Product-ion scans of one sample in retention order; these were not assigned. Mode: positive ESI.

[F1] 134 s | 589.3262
strong (>30%): 589.329 395.073 379.283
medium (5-30%): 201.042 287.236 219.055 59.063 491.208 315.206 531.295

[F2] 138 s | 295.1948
strong (>30%): 295.194 217.018 237.082 195.036
medium (5-30%): 116.967
weak (<5%): 56.967 155.067 243.126 59.063 134.977

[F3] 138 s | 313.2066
strong (>30%): 313.203 295.195
medium (5-30%): 237.083 195.035 217.016 149.024 91.054
weak (<5%): 205.084 295.227 225.110

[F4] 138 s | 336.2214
strong (>30%): 313.205 295.194
medium (5-30%): 237.083 195.034 331.214 217.019
weak (<5%): 149.022 327.222 336.219 270.924

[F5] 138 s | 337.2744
strong (>30%): 313.204
medium (5-30%): 295.193 337.272 331.216 296.198 314.211 277.029 217.017
weak (<5%): 237.086 319.298

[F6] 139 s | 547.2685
strong (>30%): 524.369 489.222 184.072
medium (5-30%): 547.276 269.003 506.362 232.983
weak (<5%): 250.994 195.034 487.031

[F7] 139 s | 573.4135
strong (>30%): 489.223 524.372 573.414
medium (5-30%): 269.003 547.361 445.018 547.277 195.036 453.180 488.279

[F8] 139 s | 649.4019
strong (>30%): 649.402 573.418 524.368 489.224
medium (5-30%): 547.362 547.280 453.183 269.003 513.210 445.020

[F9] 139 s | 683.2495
strong (>30%): 683.250 445.021 427.011 649.401
medium (5-30%): 573.417 489.222 524.372 649.472 324.907 342.916

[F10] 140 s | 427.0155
strong (>30%): 405.301 313.254 232.991
medium (5-30%): 422.325 422.369 427.014 295.243 387.292 334.253 324.330

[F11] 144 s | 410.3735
strong (>30%): 410.374 59.063 371.053 195.035
medium (5-30%): 352.321 329.005 335.296 149.022 310.996 268.950

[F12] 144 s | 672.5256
strong (>30%): 672.525 341.305 482.324
medium (5-30%): 410.373 655.501 482.401 283.176 464.318 184.073 465.376

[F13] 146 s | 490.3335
strong (>30%): 321.210 339.220 490.327
medium (5-30%): 381.267 336.327 472.320 353.235
weak (<5%): 321.281 238.154 318.313

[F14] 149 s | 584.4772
strong (>30%): 524.371 584.470
medium (5-30%): 526.377 567.446 184.073 506.359 582.423
weak (<5%): 525.374 371.227

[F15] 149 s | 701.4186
strong (>30%): 584.473 524.372 526.374 567.442
medium (5-30%): 641.414 525.373 582.433 506.361 371.229 584.348

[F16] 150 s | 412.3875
strong (>30%): 412.391 59.063 218.021 217.018 371.228
medium (5-30%): 376.320
weak (<5%): 395.257

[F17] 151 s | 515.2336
strong (>30%): 515.239
medium (5-30%): 250.993 269.005 232.983 412.389
weak (<5%): 371.228 217.019 218.021 148.888 321.212

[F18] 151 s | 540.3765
strong (>30%): 515.239 540.378 523.421
medium (5-30%): 482.324 327.201 269.004 480.202 341.307 250.994 59.064

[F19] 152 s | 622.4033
strong (>30%): 622.407 540.446
medium (5-30%): 184.073 523.420 540.379 515.237 482.324
weak (<5%): 480.204 506.292 327.202

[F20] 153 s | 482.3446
strong (>30%): 341.306 464.314
medium (5-30%): 310.311 421.272

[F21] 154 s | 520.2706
strong (>30%): 482.325 341.306 520.276
medium (5-30%): 464.314 477.228 479.201 310.311 459.217 497.211
weak (<5%): 421.270

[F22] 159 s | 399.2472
strong (>30%): 376.319 354.337
medium (5-30%): 336.326 319.298 355.316 399.249 301.288 319.311 337.307
weak (<5%): 355.331

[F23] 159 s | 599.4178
strong (>30%): 524.368
medium (5-30%): 184.073 599.415 428.372 506.362 496.345 496.422
weak (<5%): 59.063 411.304 376.317

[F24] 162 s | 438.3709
strong (>30%): 239.149 421.352 361.294
medium (5-30%): 397.316 287.235 380.245 269.227 421.294 203.179 403.285

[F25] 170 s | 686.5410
strong (>30%): 686.543 678.471
medium (5-30%): 669.514 184.073 618.180
weak (<5%): 678.177 617.180 626.207 459.282 678.368

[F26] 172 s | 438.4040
strong (>30%): 430.391 311.295
medium (5-30%): 438.406 239.148 59.062
weak (<5%): 421.358

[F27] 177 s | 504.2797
strong (>30%): 488.310 445.268 504.282
medium (5-30%): 461.232 488.279 174.129 446.028 488.383 427.260 443.227

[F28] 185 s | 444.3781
strong (>30%): 311.295 59.063
medium (5-30%): 427.308 184.074
weak (<5%): 328.230 315.181 342.248 399.249 384.253 328.218

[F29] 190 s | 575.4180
strong (>30%): 575.422 387.305 517.256 499.358
medium (5-30%): 517.367 310.274 59.063 371.055 269.005
weak (<5%): 250.994

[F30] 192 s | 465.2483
strong (>30%): 367.281
medium (5-30%): 405.229 341.236 323.225 465.248

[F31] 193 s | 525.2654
strong (>30%): 465.249 405.229 367.281 341.237
medium (5-30%): 525.270 391.214 323.226 483.249 213.004 464.977

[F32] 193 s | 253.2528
strong (>30%): 195.036 59.064 116.968
medium (5-30%): 217.018
weak (<5%): 134.978 88.937

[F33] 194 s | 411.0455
strong (>30%): 217.017
medium (5-30%): 195.035 411.046 341.236
weak (<5%): 383.258 323.225 383.326

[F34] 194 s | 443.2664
strong (>30%): 217.017 443.267 309.211
medium (5-30%): 327.221 411.044 341.234 323.226 383.247 195.039
weak (<5%): 411.252

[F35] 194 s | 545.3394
strong (>30%): 327.221 443.267 217.018 341.237 309.210
medium (5-30%): 411.047 383.246 323.225 351.309 201.044

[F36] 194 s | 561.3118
strong (>30%): 217.017 443.269 327.220 341.238
medium (5-30%): 545.350 415.317 309.209 527.373 219.055 323.228

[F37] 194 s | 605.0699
strong (>30%): 565.362 371.054
medium (5-30%): 217.017 411.047 195.037 329.009 443.265 587.052
weak (<5%): 310.996 327.221

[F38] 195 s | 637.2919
strong (>30%): 565.366 371.055 577.276
medium (5-30%): 217.018 637.299 503.241 411.048 443.258 517.256 195.036

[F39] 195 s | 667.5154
strong (>30%): 667.519
medium (5-30%): 577.276 565.366 327.221 309.209 503.240 637.294
weak (<5%): 269.003 371.055 323.230

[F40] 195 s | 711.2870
strong (>30%): 667.518 711.283 445.021 427.012
medium (5-30%): 327.222 565.364 309.211 577.273 342.916 341.233

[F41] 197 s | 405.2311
strong (>30%): 341.237 323.225 328.320 405.230
medium (5-30%): 328.296 195.034 364.251 311.292 359.244 211.030

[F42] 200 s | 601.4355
strong (>30%): 601.438 444.378
medium (5-30%): 413.320 59.063 525.368 543.379
weak (<5%): 444.268 336.290 325.309 427.312

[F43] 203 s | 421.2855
strong (>30%): 421.291
medium (5-30%): 169.026 149.023 391.284 195.036 275.011
weak (<5%): 279.161 197.040 350.247 167.032

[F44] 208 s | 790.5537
strong (>30%): 790.559
medium (5-30%): 772.548 184.073
weak (<5%): 284.294 788.062

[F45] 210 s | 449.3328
strong (>30%): 449.337 59.063
medium (5-30%): 255.003 431.020 195.035 388.974 372.979 244.820
weak (<5%): 346.927 273.006

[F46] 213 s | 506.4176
strong (>30%): 506.420
medium (5-30%): 165.090 488.412 446.234 151.075
weak (<5%): 195.037 489.238 312.328 196.038 197.042

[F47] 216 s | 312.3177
strong (>30%): 312.317 310.310
medium (5-30%): 293.284 295.290 275.272 277.280
weak (<5%): 118.088 294.296

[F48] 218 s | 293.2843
strong (>30%): 269.005 146.873 293.284 148.889 250.993 232.983
medium (5-30%): 287.015 166.900 275.274 235.069

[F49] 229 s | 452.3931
strong (>30%): 452.393 239.149 435.368
medium (5-30%): 349.325 59.064 258.280 409.991 348.319
weak (<5%): 417.368 195.035

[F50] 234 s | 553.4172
strong (>30%): 553.420 319.301
medium (5-30%): 59.064 319.224 493.034
weak (<5%): 433.019 217.019 232.963 277.001 319.266

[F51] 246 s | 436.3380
strong (>30%): 413.266
medium (5-30%): 391.284 311.015 269.005 149.023 301.141 436.340
weak (<5%): 279.163 250.995 353.058

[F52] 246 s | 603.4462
strong (>30%): 603.448 413.266
medium (5-30%): 391.285 415.337 436.347 527.392 545.399 59.062 585.456 353.217

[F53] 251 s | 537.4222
strong (>30%): 537.426 479.373
medium (5-30%): 419.352 59.063 461.364 293.211 307.226 321.243
weak (<5%): 391.317 479.331

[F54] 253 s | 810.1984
strong (>30%): 616.175 810.204
medium (5-30%): 393.297
weak (<5%): 371.049 557.162

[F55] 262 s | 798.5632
strong (>30%): 798.564 780.555
medium (5-30%): 184.073
weak (<5%): 738.578

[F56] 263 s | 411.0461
strong (>30%): 217.018
medium (5-30%): 377.274 411.046
weak (<5%): 395.285

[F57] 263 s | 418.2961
strong (>30%): 217.018 377.272
medium (5-30%): 411.047 395.285

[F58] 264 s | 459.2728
strong (>30%): 377.272 459.278 217.019
medium (5-30%): 395.285 411.049
weak (<5%): 418.305 418.277 437.332 417.265 270.917

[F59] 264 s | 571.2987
strong (>30%): 377.271 459.276 571.299
medium (5-30%): 395.287 217.017 411.049 459.406 418.291 409.294
weak (<5%): 250.992

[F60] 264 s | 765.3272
strong (>30%): 571.299 377.271 765.334 459.274 445.022 427.010
medium (5-30%): 459.365 395.291 411.047 269.006

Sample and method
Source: Rattus norvegicus
Preparation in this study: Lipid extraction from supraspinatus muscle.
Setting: right shoulder
Health: rotator cuff tear
Time: 0 days after surgery
Material: supraspinatus muscle
Dataset: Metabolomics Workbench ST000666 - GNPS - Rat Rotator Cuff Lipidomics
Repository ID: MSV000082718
